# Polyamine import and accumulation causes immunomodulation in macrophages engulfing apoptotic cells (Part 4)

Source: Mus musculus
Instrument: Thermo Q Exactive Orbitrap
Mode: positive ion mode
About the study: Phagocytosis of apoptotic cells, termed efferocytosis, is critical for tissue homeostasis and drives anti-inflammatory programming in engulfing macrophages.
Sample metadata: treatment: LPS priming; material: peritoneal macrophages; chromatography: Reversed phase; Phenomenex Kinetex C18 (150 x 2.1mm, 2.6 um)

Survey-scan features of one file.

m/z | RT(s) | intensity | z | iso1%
112.520 | 106 | 4.4e5 | - | -
124.112 | 106 | 3.5e5 | - | -
125.096 | 106 | 3.1e5 | - | -
85.066 | 106 | 1.0e5 | - | -
199.001 | 106 | 8.7e4 | - | -
112.051 | 106 | 7.2e4 | - | -
212.164 | 106 | 3.1e5 | - | -
176.143 | 106 | 1.7e5 | - | -
149.023 | 107 | 1.2e5 | - | -
193.999 | 107 | 1.1e5 | - | -
113.017 | 107 | 7.7e5 | - | -
363.237 | 107 | 6.3e5 | 1 | 18
208.039 | 107 | 4.5e5 | - | -
241.203 | 107 | 3.8e5 | 2 | 37
380.263 | 107 | 3.3e5 | - | -
385.219 | 107 | 3.1e5 | - | -
125.530 | 107 | 2.4e5 | - | -
260.185 | 107 | 2.3e5 | - | -
232.154 | 107 | 1.9e5 | - | -
246.169 | 107 | 1.8e5 | - | -
345.226 | 107 | 1.6e5 | - | -
149.117 | 107 | 1.5e5 | - | -
408.294 | 107 | 1.4e5 | - | -
125.060 | 107 | 1.3e5 | - | -
73.066 | 107 | 1.2e5 | - | -
113.096 | 107 | 1.1e5 | - | -
143.070 | 107 | 9.5e4 | - | -
163.097 | 107 | 9.3e4 | - | -
241.143 | 107 | 7.0e4 | - | -
112.520 | 107 | 4.5e5 | - | -
75.101 | 107 | 4.1e5 | - | -
160.983 | 107 | 1.7e5 | - | -
245.138 | 107 | 1.7e5 | - | -
210.148 | 107 | 1.5e5 | - | -
125.090 | 107 | 1.4e5 | - | -
119.014 | 107 | 1.4e5 | - | -
73.085 | 107 | 1.1e5 | - | -
306.190 | 107 | 1.1e5 | - | -
304.211 | 107 | 1.1e5 | - | -
170.469 | 107 | 1.0e5 | - | -
137.071 | 107 | 9.2e4 | - | -
202.143 | 108 | 2.2e5 | - | -
213.171 | 108 | 1.4e5 | - | -
235.190 | 108 | 1.1e5 | - | -
120.026 | 108 | 1.1e5 | - | -
292.211 | 108 | 1.0e5 | - | -
227.127 | 108 | 9.8e4 | - | -
156.138 | 108 | 9.2e4 | - | -
110.522 | 108 | 8.5e5 | - | -
240.180 | 108 | 6.5e5 | - | -
184.133 | 108 | 2.1e5 | - | -
157.994 | 108 | 1.4e5 | - | -
143.981 | 108 | 1.2e5 | - | -
109.522 | 108 | 1.2e6 | - | -
167.998 | 108 | 9.9e5 | - | -
90.507 | 108 | 9.3e5 | - | -
198.127 | 108 | 8.8e5 | - | -
173.117 | 108 | 7.6e5 | - | -
196.016 | 108 | 7.4e5 | - | -
186.148 | 108 | 6.4e5 | - | -
265.211 | 108 | 6.0e5 | - | -
113.108 | 108 | 3.9e5 | - | -
258.169 | 108 | 3.8e5 | - | -
165.983 | 108 | 3.4e5 | - | -
178.990 | 108 | 3.2e5 | - | -
127.112 | 108 | 2.7e5 | - | -
137.096 | 108 | 2.6e5 | - | -
109.076 | 108 | 2.5e5 | - | -
114.017 | 108 | 2.4e5 | - | -
138.995 | 108 | 2.4e5 | - | -
188.978 | 108 | 2.2e5 | - | -
185.989 | 108 | 2.1e5 | - | -
180.044 | 108 | 2.0e5 | - | -
275.232 | 108 | 1.9e5 | - | -
230.138 | 108 | 1.9e5 | - | -
124.039 | 108 | 1.6e5 | - | -
168.998 | 108 | 1.6e5 | - | -
284.206 | 108 | 1.3e5 | - | -
137.037 | 108 | 1.3e5 | - | -
98.097 | 108 | 1.2e5 | - | -
126.091 | 108 | 1.2e5 | - | -
135.066 | 108 | 1.2e5 | - | -
98.961 | 108 | 1.0e5 | - | -
165.113 | 108 | 9.9e4 | - | -
154.122 | 108 | 9.8e4 | - | -
99.014 | 108 | 8.7e4 | - | -
138.055 | 108 | 8.3e4 | - | -
195.020 | 108 | 8.2e4 | - | -
334.221 | 108 | 8.1e4 | - | -
132.035 | 109 | 7.0e5 | - | -
111.519 | 109 | 5.7e5 | - | -
128.107 | 109 | 4.4e5 | - | -
98.072 | 109 | 4.2e5 | - | -
293.998 | 109 | 2.8e5 | - | -
169.133 | 109 | 2.3e5 | - | -
200.012 | 109 | 2.1e5 | - | -
119.086 | 109 | 1.7e5 | - | -
169.086 | 109 | 1.7e5 | - | -
295.994 | 109 | 1.3e5 | - | -
214.191 | 109 | 1.2e5 | - | -
